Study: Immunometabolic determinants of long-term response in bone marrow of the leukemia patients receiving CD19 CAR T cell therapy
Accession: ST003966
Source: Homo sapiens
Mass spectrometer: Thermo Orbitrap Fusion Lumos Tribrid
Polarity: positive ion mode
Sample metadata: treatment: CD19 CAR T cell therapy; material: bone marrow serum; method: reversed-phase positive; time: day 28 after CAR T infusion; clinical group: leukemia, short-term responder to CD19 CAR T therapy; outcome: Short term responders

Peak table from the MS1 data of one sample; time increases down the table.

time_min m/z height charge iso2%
10.68 445.1204 1.3e6 - -
10.68 799.0288 1.1e6 - -
10.69 319.2844 3.9e6 - -
10.69 371.1011 1.6e6 - -
10.69 341.2662 1.6e6 - -
10.69 223.0638 1.4e6 - -
10.69 297.0827 1.4e6 - -
10.69 364.3421 1.3e6 - -
10.69 467.3729 1.2e6 - -
10.69 811.0294 1.0e6 - -
10.69 355.0698 9.5e5 - -
10.69 372.2378 8.0e5 - -
10.70 335.1517 6.6e6 - -
10.70 336.1499 4.6e6 - -
10.70 123.0804 4.1e6 - -
10.70 268.2455 2.8e6 - -
10.70 337.1475 2.3e6 - -
10.70 690.4771 8.2e5 - -
10.70 728.3056 7.8e5 - -
10.72 228.2324 1.6e6 - -
10.72 799.5316 1.4e6 - -
10.72 681.4236 7.9e5 - -
10.73 301.6415 1.4e6 - -
10.73 126.1365 7.8e5 - -
10.74 714.4922 9.5e5 - -
10.74 719.0993 8.3e5 - -
10.75 835.6033 1.6e6 - -
10.75 112.5195 1.5e6 - -
10.75 680.9222 1.0e6 - -
10.75 811.5313 8.9e5 - -
10.76 658.5102 2.2e6 - -
10.76 302.1408 1.9e6 2 -
10.76 861.4936 1.8e6 - -
10.76 352.3210 1.7e6 - -
10.76 736.5087 1.3e6 - -
10.76 746.5643 1.1e6 - -
10.76 739.7124 1.0e6 - -
10.76 885.4929 9.4e5 - -
10.76 697.4817 8.6e5 - -
10.77 123.0804 4.5e6 - -
10.77 766.1276 1.5e6 - -
10.77 689.9777 1.1e6 - -
10.77 702.5352 1.1e6 - -
10.77 226.6189 1.0e6 - -
10.77 765.5258 1.0e6 - -
10.77 675.4683 9.8e5 - -
10.77 603.2740 8.7e5 - -
10.77 786.3417 8.7e5 - -
10.77 707.4912 8.1e5 - -
10.77 728.1046 7.8e5 - -
10.78 206.6045 3.0e6 - -
10.78 206.1055 2.7e6 - -
10.78 263.2369 2.4e6 - -
10.78 178.2861 2.4e6 - -
10.78 190.9987 1.9e6 - -
10.78 585.3864 1.6e6 2 -
10.78 383.2437 1.1e6 - -
10.78 355.2828 1.0e6 - -
10.78 762.5268 9.7e5 - -
10.78 714.3258 8.9e5 - -
10.78 740.7680 8.0e5 - -
10.79 178.2894 4.4e6 - -
10.79 568.5662 9.9e5 - -
10.79 272.1494 8.0e5 - -
10.80 570.4575 3.8e6 1 -
10.80 614.4838 3.4e6 1 -
10.80 386.1655 3.3e6 - -
10.80 385.1673 2.4e6 - -
10.80 800.5398 1.3e6 - -
10.80 768.7294 8.8e5 - -
10.80 659.5134 8.7e5 - -
10.80 699.6504 7.8e5 - -
10.81 526.4313 5.0e6 1 -
10.81 777.5379 1.4e6 - -
10.81 217.1047 1.3e6 - -
10.81 550.3867 1.0e6 - -
10.81 510.4360 8.8e5 - -
10.82 654.3320 4.1e6 1 -
10.82 659.2872 1.7e6 - -
10.83 178.2862 2.3e6 - -
10.83 748.5167 1.3e6 - -
10.83 443.3344 1.1e6 - -
10.83 738.5076 9.5e5 - -
10.83 731.5050 9.4e5 - -
10.83 422.3844 8.4e5 - -
10.84 367.1890 3.9e6 - -
10.84 568.3373 3.6e6 1 -
10.84 438.3791 3.6e6 1 -
10.84 369.1849 1.9e6 - -
10.84 777.2909 1.0e6 - -
10.84 669.9295 9.7e5 - -
10.84 587.5483 8.9e5 - -
10.84 818.6053 8.4e5 - -
10.84 399.3084 8.1e5 - -
10.85 787.5333 1.2e6 - -
10.85 751.3201 1.1e6 - -
10.85 721.9014 1.0e6 - -
10.85 730.5043 9.4e5 - -
10.85 487.3605 8.2e5 - -
10.85 717.4891 8.1e5 - -
10.86 482.4051 4.2e6 1 -
10.86 394.3528 2.1e6 - -
10.86 112.5195 1.1e6 - -
10.86 701.4861 1.1e6 - -
10.86 379.3205 1.0e6 - -
10.86 760.1264 9.8e5 - -
10.87 427.3033 3.0e6 - -
10.87 565.5666 2.9e6 1 -
10.87 387.3106 1.2e6 - -
10.87 716.6623 1.0e6 - -
10.87 692.4813 9.9e5 - -
10.87 395.3560 9.5e5 - -
10.87 401.2637 9.3e5 - -
10.87 378.3578 8.9e5 - -
10.87 713.0965 8.0e5 - -
10.87 350.3265 1.3e6 - -
10.88 771.7348 1.1e6 - -
10.88 326.3054 9.4e5 - -
10.88 777.7373 8.8e5 - -
10.88 377.3262 7.9e5 - -
10.88 713.4959 7.8e5 - -
10.89 360.2382 1.3e6 - -
10.89 742.7172 8.4e5 - -
10.90 797.5485 8.4e5 - -
10.90 865.5902 7.6e5 - -
10.91 896.4641 1.6e6 - -
10.91 112.5193 9.5e5 - -
10.91 719.4990 9.0e5 - -
10.91 780.2027 7.8e5 - -
10.92 518.3217 5.1e6 1 -
10.92 352.1781 4.8e6 - -
10.92 178.2895 4.7e6 - -
10.92 828.5511 3.3e6 - -
10.92 361.1671 3.0e6 - -
10.92 362.1655 2.9e6 - -
10.92 818.5632 1.9e6 - -
10.92 354.1737 1.8e6 - -
10.92 802.5372 1.7e6 1 -
10.92 792.5498 1.3e6 - -
10.92 773.0353 9.4e5 - -
10.92 445.1777 9.2e5 - -
10.92 786.5316 9.0e5 - -
10.93 704.4908 1.4e6 - -
10.93 498.3457 1.4e6 - -
10.93 751.1207 1.2e6 - -
10.93 679.4481 1.1e6 - -
10.93 856.5840 9.9e5 - -
10.93 716.8297 9.3e5 - -
10.93 695.4811 8.6e5 - -
10.93 153.0910 8.5e5 - -
10.93 770.5692 8.3e5 - -
10.93 449.3632 8.0e5 - -
10.94 742.5135 1.3e6 - -
10.94 316.1755 9.1e5 - -
10.94 759.9256 8.4e5 - -
10.94 139.1117 8.0e5 - -
10.94 490.2810 7.8e5 - -
10.95 123.0804 4.9e6 - -
10.95 381.3362 2.8e6 - -
10.95 274.1649 1.3e6 - -
10.95 724.1671 1.2e6 3 -
10.95 765.5281 1.2e6 2 -
10.95 754.1242 1.1e6 - -
10.95 363.3258 9.7e5 - -
10.95 697.4793 9.1e5 - -
10.95 111.0804 9.0e5 - -
10.95 724.7050 8.9e5 - -
10.95 879.6076 8.8e5 - -
10.95 847.5799 8.2e5 - -
10.96 453.3187 4.0e6 - -
10.96 426.3945 1.7e6 - -
10.96 809.7590 1.1e6 - -
10.96 413.3264 1.1e6 - -
10.96 474.2695 1.1e6 - -
10.96 733.7104 9.6e5 - -
10.96 826.5658 9.0e5 - -
10.96 119.0855 8.3e5 - -
10.96 792.0494 8.3e5 - -
10.96 339.2893 7.6e5 - -
10.97 143.9809 1.4e6 - -
10.97 821.5642 1.2e6 - -
10.97 387.1828 1.0e6 - -
10.98 584.8866 1.6e6 - -
10.98 165.9910 1.4e6 - -
10.98 664.4561 1.2e6 - -
10.99 573.3864 5.2e6 1 -
10.99 313.2741 3.9e6 - -
10.99 585.8886 2.6e6 - -
10.99 190.0009 2.6e6 - -
10.99 535.3977 1.7e6 - -
10.99 215.1177 1.6e6 - -
10.99 839.5801 1.6e6 - -
10.99 244.1376 1.5e6 - -
10.99 224.1234 1.4e6 - -
10.99 441.7719 1.1e6 - -
10.99 425.1785 8.4e5 - -
11.00 409.2198 1.3e6 - -
11.00 517.3870 1.2e6 - -
11.00 791.5479 1.2e6 - -
11.00 455.2252 1.1e6 - -
11.00 772.5287 9.1e5 - -
11.00 813.5558 8.5e5 - -
11.00 421.2200 8.4e5 - -
11.00 519.4040 8.4e5 - -
11.00 748.5165 8.0e5 - -
11.01 437.2148 1.1e6 - -
11.01 731.5019 1.0e6 - -
11.01 483.2568 9.4e5 - -
11.01 511.2514 9.3e5 - -
11.01 355.1736 9.1e5 - -
11.02 830.5668 6.2e6 1 -
11.02 178.2892 5.4e6 - -
11.02 828.5517 3.8e6 1 -
11.02 568.3374 3.6e6 - -
11.02 802.5373 2.8e6 - -
11.02 587.5489 2.0e6 1 -
11.02 451.3035 1.8e6 - -
11.02 309.1313 1.6e6 - -
11.02 559.3973 1.4e6 - -
11.02 791.9468 1.2e6 - -
11.02 481.2411 1.0e6 - -
11.02 533.3811 8.5e5 - -
11.02 351.1414 7.9e5 - -
11.03 339.1627 5.3e6 1 27
11.03 141.9936 3.3e6 - -
11.03 832.5816 3.2e6 - -
11.03 140.9957 3.2e6 - -
11.03 338.1657 2.9e6 - -
11.03 754.5355 2.9e6 1 -
11.03 318.1913 2.9e6 - -
11.03 778.5357 2.5e6 1 -
11.03 770.3681 2.3e6 - -
11.03 771.3690 2.1e6 1 -
11.03 162.9674 1.7e6 - -
11.03 721.3305 1.6e6 - -
11.03 302.1965 1.5e6 - -
11.03 425.2152 1.5e6 - -
11.03 100.9670 1.3e6 - -
11.03 722.3300 1.3e6 - -
11.03 409.1835 1.1e6 - -
11.03 365.1937 1.0e6 - -
11.03 379.1918 9.9e5 - -
11.03 423.1992 9.8e5 - -
11.03 467.2252 9.7e5 - -
11.03 325.1626 9.6e5 - -
11.03 365.1570 8.7e5 - -
11.03 369.1888 8.7e5 - -
11.04 431.3521 3.5e6 1 -
11.04 353.1571 2.5e6 - -
11.04 522.5973 2.2e6 - -
11.04 367.1728 2.1e6 - -
11.04 411.1992 1.8e6 - -
11.04 323.1467 1.7e6 - -
11.04 771.5314 1.7e6 - -
11.04 439.2306 1.6e6 - -
11.04 397.1834 1.6e6 - -
11.04 295.1156 1.6e6 - -
11.04 395.2047 1.5e6 - -
11.04 453.2095 1.5e6 - -
11.04 311.1472 1.4e6 - -
11.04 509.3817 1.3e6 - -
11.04 467.2619 1.2e6 - -
11.04 672.5259 1.2e6 - -
11.04 477.3556 1.2e6 - -
11.04 383.2044 1.2e6 - -
11.04 423.2359 1.2e6 - -
11.04 383.1675 1.2e6 - -
11.04 453.2465 1.2e6 - -
11.04 339.1416 1.2e6 - -
11.04 721.5013 1.1e6 - -
11.04 395.1678 1.1e6 - -
11.04 489.3554 1.0e6 - -
11.04 469.2408 9.8e5 - -
11.04 441.2098 9.7e5 - -
11.04 495.2568 9.5e5 - -
11.04 464.2851 9.2e5 - -
11.04 381.1519 8.9e5 - -
11.04 536.1324 8.8e5 - -
11.04 481.2773 8.2e5 - -
11.04 430.2798 8.1e5 - -
11.04 439.1942 8.0e5 - -
11.04 381.1885 2.3e6 - -
11.04 628.4998 2.1e6 - -
11.04 811.6007 1.7e6 - -
11.04 461.3606 1.5e6 - -
11.04 379.1729 1.0e6 - -
11.04 404.2282 1.0e6 - -
11.04 397.2204 9.6e5 - -
11.04 441.2463 9.2e5 - -
11.04 451.2307 7.9e5 - -
11.05 584.4733 2.2e6 1 -
11.05 140.9911 1.1e6 - -
11.05 453.3344 1.1e6 - -
11.05 685.4355 7.6e5 - -
11.06 514.2410 1.6e6 - -
11.07 537.8905 1.2e6 - -
11.07 244.1376 1.1e6 - -
11.08 331.2843 6.1e6 1 -
11.08 690.0213 5.6e6 2 -
11.08 178.2896 5.1e6 - -
11.08 585.3863 3.6e6 2 -
11.08 718.4796 3.5e6 1 -
11.08 683.5433 3.5e6 1 -
11.08 750.5246 3.1e6 2 -
11.08 255.6455 2.4e6 2 -
11.08 348.3108 2.3e6 - -
11.08 689.5212 2.3e6 - -
11.08 523.3832 2.0e6 2 -
11.08 750.0239 1.9e6 - -
11.08 811.5320 1.7e6 2 -
11.08 379.7575 1.6e6 - -
11.08 762.5286 1.6e6 2 -
11.08 257.2475 1.1e6 - -
11.08 717.4816 1.0e6 - -
11.08 285.9089 1.0e6 - -
11.08 224.1234 8.9e5 - -
11.08 215.1180 8.1e5 - -
11.08 232.0254 7.9e5 - -
11.09 190.0009 5.0e6 - -
11.09 480.2495 4.8e6 1 -
11.09 239.2370 4.5e6 1 -
11.09 358.2442 4.5e6 2 -
11.09 586.3923 4.3e6 2 -
11.09 380.2569 3.9e6 2 -
11.09 738.0246 3.8e6 2 -
11.09 572.8862 3.6e6 - -
11.09 478.3289 3.5e6 1 -
11.09 175.9547 3.5e6 - -
11.09 429.2287 3.0e6 - -
11.09 442.2716 2.5e6 2 -
11.09 479.2515 2.3e6 - -
11.09 598.3934 2.2e6 2 -
11.09 174.9568 2.2e6 - -
11.09 799.0281 2.1e6 2 -
11.09 191.9963 2.0e6 - -
11.09 787.0285 2.0e6 2 -
11.09 456.2873 2.0e6 2 -
11.09 584.8856 1.7e6 - -
11.09 441.7722 1.4e6 - -
11.09 455.7874 1.4e6 - -
11.09 502.3301 1.4e6 - -
11.09 214.6189 1.3e6 - -
11.09 396.2183 1.2e6 - -
11.09 597.3868 1.2e6 2 -
11.09 786.5311 1.1e6 - -
11.09 195.9776 1.1e6 - -
11.09 964.1654 1.0e6 2 -
11.09 177.9517 1.0e6 - -
11.09 546.3916 1.0e6 - -
11.09 237.1287 1.0e6 - -
11.09 406.2122 9.5e5 - -
11.09 234.1321 9.2e5 - -
11.09 176.9531 8.7e5 - -
11.09 109.1012 8.7e5 - -
11.09 977.1711 8.3e5 1 -
11.09 572.3805 8.1e5 - -
11.10 813.0394 8.2e5 - -
11.11 282.2792 4.4e6 1 -
11.11 457.3501 1.5e6 - -
11.12 452.3948 2.4e6 1 -
11.12 736.5151 1.5e6 - -
11.12 821.5658 1.4e6 - -
11.12 436.3995 1.0e6 - -
11.12 724.5041 9.1e5 - -
11.12 116.9719 8.8e5 - -
11.12 101.0112 8.7e5 - -
11.12 480.4258 7.9e5 - -
11.13 540.4471 2.5e6 - -
11.13 496.4209 2.5e6 1 -
11.13 535.3974 1.6e6 - -
11.13 765.5325 1.5e6 - -
11.13 689.4851 1.3e6 - -
11.13 818.5638 1.2e6 - -
11.13 850.5864 9.0e5 - -
11.13 794.7535 8.5e5 - -
11.14 484.4362 8.7e5 - -
11.14 785.0408 8.3e5 - -
11.15 803.7568 7.9e5 - -
11.16 355.0699 5.4e6 1 -
11.16 582.2074 2.6e6 - -
11.16 372.7516 2.5e6 2 -
11.16 372.2519 1.8e6 - -
11.16 815.1644 1.1e6 - -
11.16 789.5463 1.1e6 - -
11.16 744.9185 1.0e6 - -
11.16 727.7080 7.9e5 - -
11.16 369.1890 7.7e5 - -
11.17 227.6270 3.5e6 - -
11.17 248.0590 1.7e6 - -
11.17 408.3687 1.5e6 - -
11.17 765.7327 1.3e6 - -
11.17 112.5196 1.2e6 - -
11.17 882.6073 1.2e6 - -
11.17 598.8972 9.3e5 - -
11.17 853.5893 9.2e5 - -
11.17 183.1017 8.5e5 - -
11.18 385.2598 5.9e6 - -
11.18 563.9062 4.4e6 - -
11.18 265.2526 3.7e6 1 -
11.18 338.1574 3.1e6 - -
